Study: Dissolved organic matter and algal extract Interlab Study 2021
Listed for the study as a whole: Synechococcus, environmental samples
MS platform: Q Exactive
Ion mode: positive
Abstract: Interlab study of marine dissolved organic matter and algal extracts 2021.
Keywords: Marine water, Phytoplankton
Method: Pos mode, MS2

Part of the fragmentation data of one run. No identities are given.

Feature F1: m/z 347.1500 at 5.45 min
93.0707|5041; 95.0497|5016; 99.0448|7192; 157.1012|5053; 199.1126|5300; 227.1069|5077; 241.0861|5494; 241.1233|6398; 255.1392|5101; 283.1347|6110; 287.1314|5904; 301.1457|10000; 329.1425|8558; 330.1385|6317

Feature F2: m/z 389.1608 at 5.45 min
70.0662|5333; 86.0973|10000; 95.0498|5144; 107.0863|4928; 109.0655|5099; 171.1188|4521; 189.0926|4201; 215.1391|5167; 227.1088|4437; 283.1358|4552; 311.1306|5248; 329.1433|5500; 343.1553|6440; 371.1514|6535

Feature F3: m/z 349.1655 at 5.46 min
171.1171|7064; 173.0970|7600; 201.0915|8725; 215.1072|9064; 229.1228|7328; 243.1018|7902; 243.1368|7121; 257.1146|7030; 285.1130|7660; 303.1247|7872; 317.1172|9328; 317.1442|8325; 331.1204|10000; 331.1577|7940

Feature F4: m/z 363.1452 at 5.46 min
120.0815|7834; 171.1169|5014; 173.0967|4756; 201.0918|5017; 215.1067|6285; 229.1218|5279; 257.1171|6793; 271.1362|4770; 299.1301|5554; 303.1300|7625; 317.1413|8558; 331.1290|7834; 345.1386|10000; 345.2204|5303

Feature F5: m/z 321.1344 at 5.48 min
145.1016|7809; 173.0966|7458; 182.0275|8614; 187.1124|7906; 201.0909|8935; 215.1071|10000; 229.1219|7972; 243.0995|7881; 257.1174|6864; 275.1301|9298; 289.1188|9594; 290.1407|6562; 303.1291|9619; 304.1214|7016

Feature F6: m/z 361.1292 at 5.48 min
185.0970|3334; 213.0916|2823; 227.1069|3996; 241.1223|3723; 255.1008|3238; 255.1387|3112; 269.1186|3465; 283.1360|2855; 301.1454|3042; 315.1245|4247; 315.1616|3715; 343.1170|3532; 343.1573|3302; 361.1329|10000

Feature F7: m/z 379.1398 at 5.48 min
159.0807|4535; 173.0962|5006; 213.0909|5141; 229.1229|4519; 231.1004|4563; 255.1028|4717; 273.1139|5126; 287.1302|4648; 301.1084|5748; 333.1353|5905; 347.1219|5767; 361.1256|5713; 361.1753|5805; 379.1440|10000

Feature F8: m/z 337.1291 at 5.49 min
157.1014|7044; 173.0966|6691; 189.0920|7822; 203.1074|8032; 213.0913|7813; 217.0853|6815; 231.1011|10000; 245.1187|6399; 259.0952|8405; 277.1131|6437; 291.1261|7923; 305.1109|6557; 319.1214|8973; 319.1576|7230

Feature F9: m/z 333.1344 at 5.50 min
119.0861|7105; 157.1016|8718; 183.1173|5916; 185.0962|7005; 199.1122|7450; 213.0913|6511; 213.1276|6228; 227.1068|8778; 241.1221|7264; 273.1174|7410; 287.1292|10000; 301.1176|7205; 315.1268|6697; 315.1617|6006

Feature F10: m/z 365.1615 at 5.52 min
147.0810|6053; 173.0962|6397; 213.0921|6792; 215.1079|6189; 231.1019|6770; 241.1224|5676; 259.1326|6443; 273.1137|5386; 287.1293|6978; 301.1444|6053; 333.1439|10000; 334.1305|5508; 347.1541|8176; 348.1466|7432

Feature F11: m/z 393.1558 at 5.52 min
213.0918|7234; 241.1218|7402; 243.1019|7543; 269.1175|7444; 287.1287|7685; 297.0858|8016; 301.1465|8084; 329.1442|7759; 333.1383|7087; 347.1516|9197; 361.1375|8073; 375.1156|9307; 375.1581|10000; 376.1374|6472

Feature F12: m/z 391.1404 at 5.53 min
105.0708|4960; 107.0863|6591; 119.0864|4801; 135.0809|5540; 149.0238|7056; 239.1074|4513; 257.1182|4811; 313.1091|5121; 331.1215|5828; 345.1351|6975; 373.1268|7409; 373.1736|5960; 374.1626|6338; 391.1347|10000

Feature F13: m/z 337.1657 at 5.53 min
145.1014|7805; 171.1173|7143; 185.0966|7017; 189.0914|10000; 203.1074|7794; 231.1024|8758; 245.1153|7126; 259.0955|8073; 291.1251|8084; 305.1096|7110; 306.1355|7581; 319.1217|9847; 319.1602|7356; 320.1527|8834

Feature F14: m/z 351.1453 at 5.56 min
157.1021|3402; 203.1072|3408; 217.1227|3690; 231.1019|3453; 245.1176|4476; 273.1140|4283; 287.1295|4380; 291.1271|4092; 292.1198|3539; 305.1399|4331; 319.1249|3665; 320.1152|3558; 333.1363|5542; 351.1496|10000

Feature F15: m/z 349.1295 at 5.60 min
157.1018|4545; 185.0969|4306; 187.1125|4424; 197.0966|4693; 215.1075|5822; 229.0860|4367; 257.1164|4336; 285.1494|4542; 289.1130|4491; 303.1248|5027; 303.1618|4313; 317.1496|4613; 331.1211|4960; 349.1327|10000

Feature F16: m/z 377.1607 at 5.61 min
81.0709|8970; 83.0502|6213; 206.1553|8248; 215.1068|6592; 239.1077|6207; 253.1233|6899; 257.1164|6809; 271.0995|7044; 271.1310|6869; 299.1302|7616; 313.1458|8122; 317.1444|7086; 331.1593|7453; 359.1542|10000

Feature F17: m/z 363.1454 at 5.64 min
157.1017|5649; 211.1132|5683; 215.1067|6035; 229.1211|5800; 239.1083|6613; 243.1011|6716; 257.0914|6911; 257.1192|8008; 285.1151|5810; 303.1269|7959; 317.1404|6721; 331.1276|9403; 345.1367|10000; 346.1682|5609

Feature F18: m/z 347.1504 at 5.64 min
107.0867|5808; 157.1014|6047; 199.1124|5957; 213.1278|5994; 227.1073|7292; 241.1223|7419; 255.1402|5639; 269.1197|6259; 273.1148|6073; 283.1350|5835; 287.1320|8622; 301.1461|10000; 315.1329|6449; 329.1422|9338

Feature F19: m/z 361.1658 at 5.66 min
100.1128|7431; 157.1014|7605; 185.0968|7735; 227.1077|9544; 241.1236|8257; 255.1033|8856; 255.1382|9205; 269.1184|7819; 280.1917|9634; 297.1494|7502; 315.1243|6868; 315.1609|9571; 343.1591|10000; 344.1895|7971

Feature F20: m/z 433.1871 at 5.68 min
83.0502|7964; 95.0503|10000; 109.0656|6788; 119.0862|7319; 123.0812|7307; 133.1019|7337; 135.0811|6591; 141.0552|6925; 159.0815|6555; 161.0964|7081; 201.0918|6597; 309.1501|7069; 387.1413|7576; 415.1894|8334

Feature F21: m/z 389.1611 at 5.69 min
83.0501|8221; 86.0977|6762; 95.0506|7198; 119.0866|7135; 123.0817|6858; 161.0973|6779; 255.1014|8452; 255.1402|9346; 269.1204|7936; 283.1360|7429; 311.1307|8809; 329.1441|7156; 343.1582|8280; 371.1541|10000

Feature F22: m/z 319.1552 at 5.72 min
101.0605|5003; 114.0921|6660; 143.0861|3755; 157.1018|4482; 171.1173|4358; 185.0969|4064; 196.1340|10000; 199.1122|3763; 213.0916|4641; 213.1279|4522; 259.1321|4321; 273.1142|4165; 273.1484|5209; 301.1457|5618

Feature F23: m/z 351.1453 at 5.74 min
157.1018|6922; 189.0917|6728; 199.1126|7032; 217.0861|7454; 217.1228|8105; 227.1071|8536; 231.1008|7696; 245.1175|9279; 273.1146|9648; 287.1306|7551; 291.1273|8245; 305.1410|8967; 319.1264|10000; 333.1370|9428

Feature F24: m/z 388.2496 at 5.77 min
83.0501|319; 93.0708|280; 95.0499|285; 105.0703|295; 107.0865|264; 109.0657|340; 119.0862|291; 121.0656|271; 269.1190|279; 283.1350|334; 353.1232|323; 357.1447|285; 371.1548|268; 388.2507|10000

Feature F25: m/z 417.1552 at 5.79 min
93.0709|3213; 95.0501|3352; 105.0706|3404; 107.0865|3054; 109.0656|4638; 111.0447|4063; 119.0864|3970; 125.0606|2972; 283.1341|2932; 353.1408|3096; 371.1526|3802; 381.1648|3201; 399.1443|2972; 417.1507|10000

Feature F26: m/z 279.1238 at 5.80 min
119.0862|5876; 145.1016|6301; 149.0238|5866; 159.0810|6559; 173.0967|8417; 177.0914|5146; 191.1071|5968; 201.0916|6546; 205.0853|5380; 219.1004|8811; 233.1168|8125; 248.0921|7174; 261.1114|5156; 279.1264|10000

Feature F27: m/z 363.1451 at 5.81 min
105.0707|5437; 211.1131|5553; 229.1220|6264; 243.1011|6479; 257.0930|10000; 257.1193|7366; 285.1146|6528; 299.1310|5264; 303.1298|7838; 317.1417|8535; 327.1616|5440; 331.1289|9592; 345.1352|9570; 345.1731|6782

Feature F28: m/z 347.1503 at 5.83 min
60.0455|6221; 109.0656|2290; 157.1017|2828; 173.0961|2300; 213.0912|2652; 227.1067|3339; 241.1222|3843; 255.1367|2522; 269.1179|2747; 273.1138|2423; 287.1316|3845; 301.1449|4525; 329.1407|3559; 347.1548|10000

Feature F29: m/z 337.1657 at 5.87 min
145.1018|7557; 173.0964|7586; 189.0914|8395; 203.1072|8726; 217.0859|7502; 217.1219|7184; 231.1007|10000; 245.1171|7745; 259.0965|8994; 277.1113|8609; 291.1255|8667; 305.1509|9388; 319.1206|8210; 319.1581|8479

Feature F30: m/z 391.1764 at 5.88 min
86.0974|7376; 107.0863|4486; 109.0658|3918; 119.0863|4110; 120.0816|5212; 123.0812|3839; 149.0238|5397; 239.1082|3909; 271.1321|3945; 285.1133|4675; 313.1450|4675; 345.1364|3702; 373.1715|4657; 391.1820|10000

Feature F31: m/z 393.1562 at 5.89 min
72.0818|3721; 86.0975|4348; 120.0816|6011; 213.0920|3767; 227.1074|3530; 241.1237|3811; 255.1012|4053; 269.1186|4463; 301.1449|4331; 329.1399|4268; 333.1374|3665; 361.1366|5020; 375.1432|4900; 393.1555|10000

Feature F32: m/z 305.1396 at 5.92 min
157.1016|7944; 159.1175|5817; 171.1172|7189; 182.1182|8158; 185.0967|6135; 199.1123|8229; 204.1754|6804; 217.1223|5651; 227.1069|6007; 231.1011|7051; 245.1157|8694; 259.1329|10000; 273.1219|6956; 287.1299|7047

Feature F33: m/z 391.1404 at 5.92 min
72.0819|3516; 86.0973|4534; 93.0707|3717; 107.0863|3326; 120.0815|6938; 149.0241|5795; 171.1172|3350; 225.1277|3395; 267.1027|3646; 285.1139|4046; 299.1301|3304; 331.1200|3579; 373.1709|4949; 391.1362|10000

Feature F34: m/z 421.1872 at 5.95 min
93.0707|5452; 95.0500|5979; 109.0655|7326; 119.0862|5613; 215.1079|5318; 227.1073|5514; 241.1224|5997; 255.1022|5116; 269.1189|5823; 315.1249|6811; 343.1187|7433; 361.1279|6100; 403.1896|5501; 421.1932|10000

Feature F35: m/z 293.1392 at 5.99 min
105.0706|3679; 119.0862|3752; 145.1017|4260; 159.1173|3694; 161.0963|3789; 173.0965|4998; 187.1123|5229; 191.1069|3765; 219.1007|3923; 233.1160|5933; 247.1339|5146; 275.1294|4949; 276.1249|5005; 293.1428|10000

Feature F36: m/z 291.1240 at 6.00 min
119.0862|5802; 145.1018|6296; 157.1019|8025; 161.0964|5727; 171.1174|8258; 185.0970|7222; 189.0911|6070; 203.1066|8086; 213.0915|6396; 217.0862|5676; 217.1227|7476; 231.0997|10000; 245.1174|9575; 273.1145|6691

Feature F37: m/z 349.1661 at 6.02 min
159.1172|6827; 187.1122|6817; 201.0913|7266; 215.1073|9323; 229.0867|6708; 229.1221|8202; 243.1008|8656; 257.1181|6729; 285.1500|7194; 289.1095|10000; 303.1242|6848; 303.1558|7142; 331.1190|7158; 331.1564|8129

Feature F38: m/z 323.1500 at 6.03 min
133.1018|4634; 161.0964|5464; 173.0968|4465; 175.0759|4690; 175.1123|5308; 189.0914|5464; 203.1068|5938; 217.0874|5601; 217.1229|6846; 245.1174|5659; 259.1331|4495; 305.1410|6074; 306.1368|4490; 323.1542|10000

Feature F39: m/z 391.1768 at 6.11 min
135.0809|4206; 145.1018|4238; 149.0235|6425; 159.0811|4130; 253.1232|4180; 257.1282|10000; 267.1390|4138; 285.1130|6224; 285.1497|4829; 299.1296|6224; 313.1442|4389; 345.1346|5370; 345.1729|4329; 373.1696|7637

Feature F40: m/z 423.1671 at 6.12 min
109.0655|4936; 203.1078|4017; 241.1237|4188; 243.1021|4386; 271.1338|3981; 285.1134|4941; 299.1287|6924; 317.1400|4233; 327.1243|4379; 345.1353|7880; 363.1477|4509; 373.1325|4600; 405.1536|5710; 423.1612|10000

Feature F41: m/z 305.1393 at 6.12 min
157.1016|8353; 159.1173|5945; 171.1173|7795; 173.0968|5988; 185.0966|6304; 189.0915|5687; 199.1120|7475; 203.1067|6378; 217.1219|7053; 227.1078|5948; 245.1152|10000; 259.1329|8376; 273.1226|9883; 287.1302|7080

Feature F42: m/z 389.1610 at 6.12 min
83.0501|3279; 93.0707|2715; 95.0498|2641; 107.0865|2844; 109.0656|4143; 119.0860|2867; 123.0811|2767; 135.0806|2798; 283.1341|2857; 311.1297|3727; 329.1406|3639; 343.1558|4040; 371.1487|3059; 389.1657|10000

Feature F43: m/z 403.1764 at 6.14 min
93.0709|7363; 97.0656|6382; 105.0708|5896; 107.0864|7256; 109.0657|7514; 119.0865|10000; 131.0860|5470; 137.0603|5502; 152.0714|6688; 161.0966|6650; 227.1073|5675; 279.1381|5555; 339.1591|6644; 385.1668|6110

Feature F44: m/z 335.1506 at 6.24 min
114.0921|4558; 131.1181|4294; 173.0966|3369; 187.1124|3621; 201.0916|4456; 215.1073|5835; 229.1223|5176; 257.1172|3596; 267.2444|3201; 271.1337|3718; 275.1309|3472; 289.1449|4622; 317.1418|5986; 335.1537|10000

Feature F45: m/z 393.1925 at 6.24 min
107.0863|6743; 119.0863|7667; 199.1127|7080; 227.1076|9011; 241.1231|8819; 269.1193|9246; 287.1305|9239; 301.1462|7447; 315.1252|9829; 329.1423|9516; 333.1366|7418; 347.1516|7504; 361.1342|7425; 375.1421|10000

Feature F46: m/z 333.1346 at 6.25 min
171.1169|5273; 173.0970|5988; 185.0967|5355; 199.1124|6057; 213.0912|5286; 227.1071|7140; 241.1229|5126; 273.1199|7062; 273.1513|4857; 287.1302|7470; 287.1666|6014; 301.1187|10000; 315.1262|5186; 315.1620|6378

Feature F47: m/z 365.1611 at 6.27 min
157.1015|4685; 171.1178|4700; 173.0966|4348; 185.0969|4316; 227.1071|4775; 241.1225|4587; 245.1180|5698; 259.1335|5249; 287.1292|5864; 301.1445|4573; 305.1411|4690; 319.1555|5098; 347.1506|6787; 365.1641|10000

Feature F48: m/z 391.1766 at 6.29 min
107.0864|7692; 149.0237|10000; 157.1017|8339; 173.0967|6964; 225.0921|6861; 225.1277|8614; 285.1174|8368; 285.1467|8351; 313.1446|8660; 327.1602|8603; 331.1573|7257; 345.1714|8436; 359.1596|7268; 373.1707|9336

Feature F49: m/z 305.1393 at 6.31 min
157.1017|3998; 159.0809|3153; 171.1177|3937; 185.0966|4292; 199.1125|5048; 203.1072|3005; 217.1225|4443; 227.1071|3486; 231.1010|3025; 243.1388|4659; 245.1156|5375; 259.1336|4905; 287.1301|3321; 305.1423|10000

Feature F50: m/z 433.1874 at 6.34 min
81.0708|3462; 83.0501|4111; 95.0500|4075; 95.0864|3323; 107.0864|3352; 109.0658|3740; 119.0862|4351; 123.0815|3872; 147.0808|3416; 159.0811|3196; 163.0760|3167; 327.1607|3279; 415.1799|4185; 433.1927|10000

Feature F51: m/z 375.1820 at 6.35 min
83.0503|4535; 99.0450|3970; 107.0865|4059; 199.1124|4025; 211.1128|4914; 241.1239|4012; 255.1008|4030; 269.1185|4438; 315.1295|4380; 315.1614|4242; 329.1393|5034; 357.1739|5675; 358.1330|3983; 375.1861|10000

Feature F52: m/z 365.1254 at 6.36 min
83.0503|5858; 119.0863|7668; 157.1019|6534; 189.0920|5892; 199.1129|7611; 227.1078|6413; 241.1234|7441; 259.1344|8503; 273.1147|6002; 287.1289|9471; 301.1447|8314; 305.1395|6550; 319.1553|6795; 347.1504|10000

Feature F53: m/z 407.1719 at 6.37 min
86.0975|8164; 109.0656|4102; 119.0863|3970; 120.0812|5664; 227.1075|4373; 241.1234|4651; 269.1197|4978; 283.1349|4993; 311.1295|4104; 329.1412|5435; 343.1565|4578; 357.1350|4172; 389.1628|5327; 407.1738|10000

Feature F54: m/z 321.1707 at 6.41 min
145.1021|6242; 157.1017|5157; 159.0816|5859; 173.0966|7102; 187.1121|6987; 201.0912|6437; 215.1075|8093; 243.1020|6451; 261.1124|6106; 275.1303|7105; 289.1150|5003; 303.1250|6207; 303.1617|6100; 321.1744|10000

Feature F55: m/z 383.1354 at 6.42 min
59.0503|10000; 95.0499|4527; 119.0860|4724; 173.0969|5380; 189.0912|4688; 217.0871|4763; 231.1021|5782; 245.1177|4921; 259.1333|5520; 273.1135|4602; 287.1294|4982; 305.1396|6682; 365.1651|5072; 365.2451|6532

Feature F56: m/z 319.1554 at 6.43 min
157.1019|3736; 171.1173|4213; 185.0967|3254; 185.1332|3294; 199.1125|4282; 213.0923|3659; 213.1283|4055; 231.1386|3265; 241.1234|3670; 255.1391|3242; 259.1348|4716; 273.1497|5686; 301.1456|5238; 319.1577|10000

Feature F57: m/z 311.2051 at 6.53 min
67.0553|1127; 81.0709|1290; 95.0865|1313; 107.0864|1288; 109.1020|1866; 119.0862|932; 121.1019|1058; 177.0916|825; 191.0706|918; 205.1232|918; 233.1175|1066; 237.1683|1298; 293.1399|974; 311.2048|10000

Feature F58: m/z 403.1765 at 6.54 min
83.0499|8274; 93.0709|9028; 95.0500|8675; 107.0861|7189; 109.0656|10000; 114.0920|8571; 119.0861|9651; 135.0810|7368; 161.0964|7118; 163.0758|7670; 211.1131|7316; 325.1437|7108; 357.1707|7165; 385.1663|7623

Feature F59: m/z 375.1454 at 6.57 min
163.0397|7969; 211.1130|7189; 225.1282|6843; 241.1241|8036; 269.1195|9106; 283.1353|6789; 287.1329|6564; 297.1118|6661; 301.1151|9516; 311.1667|6954; 315.1257|10000; 329.1417|7962; 329.1750|7088; 357.1335|7586

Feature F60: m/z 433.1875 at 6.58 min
93.0707|6343; 107.0862|5898; 109.0658|6880; 119.0862|5933; 123.0811|6382; 225.1286|5269; 253.1233|5444; 295.1335|5078; 299.1292|5542; 341.1406|5239; 355.1194|5332; 373.1684|5693; 387.1834|5464; 433.1923|10000
